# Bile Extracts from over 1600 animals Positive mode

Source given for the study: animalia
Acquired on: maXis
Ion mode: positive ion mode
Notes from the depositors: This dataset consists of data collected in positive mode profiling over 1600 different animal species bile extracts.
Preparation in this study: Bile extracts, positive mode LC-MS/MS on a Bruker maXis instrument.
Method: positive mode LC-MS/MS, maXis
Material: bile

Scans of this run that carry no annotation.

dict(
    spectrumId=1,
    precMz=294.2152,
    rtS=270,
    peak_list=[(113.1020,22),(176.0848,10),(182.1321,22),(194.1286,22),(196.1461,31),(206.1332,11),(219.1240,10),(220.1464,36),(262.1916,100),(263.1950,40),(276.2036,24),(277.2010,9),(292.2212,9),(294.2127,28)]
)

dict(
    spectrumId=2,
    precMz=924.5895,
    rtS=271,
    peak_list=[(339.2667,7),(464.2812,100),(465.2838,32),(466.2874,7),(482.2898,10),(483.2980,4),(922.0076,6)]
)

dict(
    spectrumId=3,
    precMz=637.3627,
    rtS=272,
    peak_list=[(114.0693,83),(126.0232,14),(185.1382,11),(349.2465,17),(474.2602,16),(475.2607,14),(506.2896,25),(510.3247,10),(511.3504,11),(605.3497,12),(619.3453,26),(620.3596,20),(635.3517,28),(637.3582,100)]
)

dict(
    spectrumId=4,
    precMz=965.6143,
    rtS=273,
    peak_list=[(319.2438,4),(337.2515,24),(338.2547,5),(412.2828,100),(413.2881,27),(430.2950,61),(431.2969,19),(448.3038,18),(449.3067,5),(464.2813,36),(465.2859,10),(466.3109,19),(467.3182,5),(482.2892,6)]
)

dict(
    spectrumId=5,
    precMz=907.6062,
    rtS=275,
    peak_list=[(337.2534,6),(339.2648,4),(354.2797,24),(355.2709,10),(372.2878,16),(373.2897,4),(390.2992,5),(408.3122,8),(464.2823,100),(465.2845,31),(466.2814,8),(482.2905,13),(483.2953,3),(500.2993,4)]
)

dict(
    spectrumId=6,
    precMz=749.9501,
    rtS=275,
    peak_list=[(339.2676,5),(464.2822,100),(465.2853,30),(466.2853,8),(482.2917,14),(483.2972,5),(500.3041,5)]
)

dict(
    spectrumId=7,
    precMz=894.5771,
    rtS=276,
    peak_list=[(339.2670,5),(464.2814,100),(465.2854,29),(466.2844,9),(482.2925,12),(483.2954,3),(500.3014,4)]
)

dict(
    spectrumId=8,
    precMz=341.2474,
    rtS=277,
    peak_list=[(131.0903,27),(133.1039,29),(157.1047,32),(159.1205,35),(161.1340,41),(171.1208,77),(173.1355,51),(185.1318,44),(187.1496,49),(197.1328,40),(199.1496,58),(213.1651,45),(281.2254,43),(341.2452,100)]
)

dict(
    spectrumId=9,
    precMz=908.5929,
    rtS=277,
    peak_list=[(339.2682,3),(462.2676,4),(464.2809,100),(465.2851,24),(466.2813,6),(482.2925,18),(483.2924,3),(500.3007,7)]
)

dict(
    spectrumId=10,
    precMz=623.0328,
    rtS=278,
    peak_list=[(289.9444,9),(331.9519,11),(351.9591,9),(393.9677,25),(413.9770,15),(415.9733,14),(455.9874,22),(457.9807,7),(475.9916,23),(477.9891,44),(540.0056,99),(541.0112,12),(558.0195,31),(623.0325,100)]
)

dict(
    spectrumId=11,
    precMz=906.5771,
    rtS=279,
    peak_list=[(339.2675,3),(464.2815,100),(465.2863,29),(466.2835,8),(482.2916,10),(500.3040,3)]
)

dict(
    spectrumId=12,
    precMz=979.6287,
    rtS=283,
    peak_list=[(337.2481,14),(426.3010,100),(427.3008,26),(428.3041,5),(444.3099,52),(445.3105,19),(462.3207,30),(463.3211,8),(464.2835,59),(465.2827,17),(480.3295,21),(481.3342,8),(482.2971,9),(500.2995,6)]
)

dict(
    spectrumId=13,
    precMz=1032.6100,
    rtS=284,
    peak_list=[(462.2683,5),(464.2809,100),(465.2855,26),(466.2822,10),(482.2927,21),(483.2978,6),(500.3038,16),(501.3071,4),(522.2816,5)]
)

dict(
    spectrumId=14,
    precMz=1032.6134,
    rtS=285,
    peak_list=[(339.2664,3),(399.3322,3),(462.2640,5),(464.2808,100),(465.2851,30),(466.2852,6),(480.2739,3),(482.2929,21),(483.2979,6),(498.2838,3),(500.2998,18),(501.3064,6),(522.2814,4)]
)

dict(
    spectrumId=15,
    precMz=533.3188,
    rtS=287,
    peak_list=[(126.0251,18),(184.0776,17),(213.1638,21),(227.1812,15),(253.1910,16),(319.2402,16),(337.2494,38),(363.2988,16),(381.3133,53),(382.3170,19),(399.3240,100),(400.3260,37),(462.2643,69),(463.2692,26)]
)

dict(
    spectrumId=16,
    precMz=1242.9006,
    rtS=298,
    peak_list=[(355.2625,22),(356.2658,6),(373.2721,62),(374.2761,17),(391.2840,10),(426.3196,100),(427.3232,27),(428.3275,4),(799.5742,8),(817.5840,58),(818.5869,32),(819.5906,9),(834.6098,8),(835.6076,5)]
)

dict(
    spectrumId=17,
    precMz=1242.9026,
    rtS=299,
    peak_list=[(355.2621,26),(356.2675,7),(373.2733,70),(374.2778,19),(391.2838,10),(426.3205,100),(427.3246,29),(428.3229,5),(799.5709,6),(817.5833,42),(818.5875,25),(819.5941,6),(834.6082,6),(835.6165,3)]
)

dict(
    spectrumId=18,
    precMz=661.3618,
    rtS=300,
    peak_list=[(355.2677,3),(395.3321,5),(486.3069,4),(504.3177,6),(505.3056,3),(518.3380,12),(535.3539,3),(536.3479,15),(537.3553,8),(611.3238,4),(629.3431,9),(643.3523,17),(644.3549,9),(661.3627,100)]
)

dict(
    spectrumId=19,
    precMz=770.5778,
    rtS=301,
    peak_list=[(155.1121,17),(155.1451,58),(173.1200,66),(187.1339,15),(189.1159,22),(203.1304,11),(227.1645,35),(277.2154,51),(295.2269,27),(309.2414,13),(355.2622,100),(356.2663,20),(373.2744,51),(374.2774,16)]
)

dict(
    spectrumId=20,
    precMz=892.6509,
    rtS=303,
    peak_list=[(157.0895,8),(253.1945,5),(355.2635,11),(373.2715,10),(374.2770,4),(395.2948,8),(413.3037,98),(414.3064,33),(431.3134,100),(432.3175,29),(449.3235,11),(467.3352,12),(484.3613,21),(485.3652,5)]
)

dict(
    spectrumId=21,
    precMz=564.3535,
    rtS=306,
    peak_list=[(161.1297,8),(184.0742,42),(185.0739,8),(253.1929,15),(271.2044,14),(377.3159,43),(378.3153,13),(395.3277,100),(396.3308,30),(397.3335,10),(413.3425,48),(414.3412,13),(431.3607,9),(475.2877,18)]
)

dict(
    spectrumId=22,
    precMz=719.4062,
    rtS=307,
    peak_list=[(220.1485,3),(544.3522,3),(558.3600,5),(562.3651,7),(576.3743,9),(594.3885,36),(595.3942,8),(669.3726,4),(683.3957,3),(687.3772,6),(688.3837,3),(701.3885,11),(702.3971,4),(719.4050,100)]
)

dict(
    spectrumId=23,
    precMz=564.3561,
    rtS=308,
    peak_list=[(104.1118,27),(109.1055,7),(116.0695,7),(184.0757,100),(238.0939,8),(241.1970,8),(253.1928,7),(377.3211,13),(395.3128,14),(413.3335,17),(414.3408,8),(431.3448,16),(432.3564,9),(466.3718,8)]
)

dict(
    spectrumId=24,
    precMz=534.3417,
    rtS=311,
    peak_list=[(184.0753,54),(201.1663,14),(213.1652,15),(253.1975,15),(255.2104,23),(281.2262,18),(363.3039,39),(364.3054,15),(365.3185,100),(366.3213,32),(381.3131,24),(383.3303,73),(384.3363,21),(462.2690,17)]
)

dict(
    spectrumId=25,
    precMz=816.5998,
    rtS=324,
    peak_list=[(252.2701,5),(282.2783,100),(283.2811,22),(300.2880,23),(301.2911,5)]
)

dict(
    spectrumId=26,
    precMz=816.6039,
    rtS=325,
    peak_list=[(184.0736,3),(252.2690,7),(282.2784,100),(283.2841,20),(300.2883,23),(355.2621,4),(365.3189,4),(383.3272,7),(441.3372,4),(463.2816,5),(464.2860,4)]
)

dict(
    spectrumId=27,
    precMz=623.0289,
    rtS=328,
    peak_list=[(217.0339,7),(331.9564,18),(351.9632,12),(393.9682,20),(413.9754,9),(415.9694,23),(455.9821,18),(475.9897,25),(477.9889,37),(478.9935,7),(540.0064,100),(541.0096,14),(558.0162,33),(623.0319,95)]
)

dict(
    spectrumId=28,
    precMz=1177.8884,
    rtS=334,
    peak_list=[(339.2673,3),(357.2775,100),(358.2805,26),(359.2834,4),(375.2883,13),(376.2907,4)]
)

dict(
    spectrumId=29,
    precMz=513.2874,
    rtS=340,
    peak_list=[(147.1193,4),(161.1361,9),(255.2106,100),(256.2140,21),(339.2679,5),(397.3056,15),(398.3058,4),(415.3185,4),(464.2807,3)]
)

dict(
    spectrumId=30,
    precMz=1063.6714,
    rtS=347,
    peak_list=[(104.1105,12),(184.0747,100),(185.0777,5),(496.3367,41),(497.3420,10),(518.3205,6),(520.3370,21),(521.3412,7),(544.3384,19),(545.3406,6),(566.3220,5),(568.3384,52),(569.3403,18),(1063.6731,9)]
)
